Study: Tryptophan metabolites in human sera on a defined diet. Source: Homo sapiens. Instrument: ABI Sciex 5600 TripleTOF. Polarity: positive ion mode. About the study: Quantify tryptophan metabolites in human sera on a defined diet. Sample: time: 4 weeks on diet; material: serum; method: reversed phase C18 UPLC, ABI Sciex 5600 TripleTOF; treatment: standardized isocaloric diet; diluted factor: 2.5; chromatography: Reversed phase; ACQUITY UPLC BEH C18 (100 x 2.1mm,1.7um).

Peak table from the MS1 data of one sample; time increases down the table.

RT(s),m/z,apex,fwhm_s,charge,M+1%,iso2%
1003,437.343,1.1e4,7,1,27,-
1003,415.358,5.1e3,7,-,-,-
1003,397.345,3.4e3,7,-,-,-
1003,321.354,1.6e3,21,1,29,-
1003,257.205,1.5e3,9,-,-,-
1003,427.299,1.4e3,14,-,-,-
1003,449.419,1.1e3,11,1,33,-
1007,329.813,2.8e4,9,-,-,-
1007,407.403,1.4e3,9,-,-,-
1012,256.293,3.0e5,9,1,30,4
1012,255.487,5.3e3,9,-,-,-
1012,278.278,2.5e3,9,-,-,-
1012,343.305,1.7e3,18,-,-,-
1014,419.367,1.4e3,32,1,28,26
1021,56.053,2.2e3,34,-,-,-
1021,60.048,2.2e3,32,-,-,-
1021,67.033,1.1e3,16,-,-,-
1024,399.376,5.6e3,7,-,-,-
1024,436.398,2.3e3,21,1,36,-
1024,429.374,1.2e3,18,-,-,-
1026,352.261,2.1e3,14,1,26,68
1026,280.297,1.3e3,14,-,-,-
1030,343.329,1.1e3,25,-,-,-
1033,413.319,6.2e4,30,1,31,6
1033,391.334,3.5e4,21,1,27,8
1033,149.038,4.9e3,18,1,11,-
1033,279.193,4.3e3,18,1,19,-
1033,261.179,3.1e3,21,1,19,-
1033,122.108,1.7e3,14,1,12,-
1033,113.143,1.6e3,18,-,-,-
1033,291.304,1.1e3,9,1,14,-
1033,429.295,1.1e3,18,-,-,-
1033,167.052,1.1e3,18,1,9,-
1035,299.176,1.1e3,18,-,-,-
1040,54.012,1.2e4,30,-,-,-
1040,269.258,2.0e3,9,-,-,-
1049,282.312,8.9e5,12,1,26,3
1049,265.284,2.8e4,16,1,18,-
1049,281.424,8.9e3,16,-,-,-
1049,329.288,4.8e3,11,-,-,-
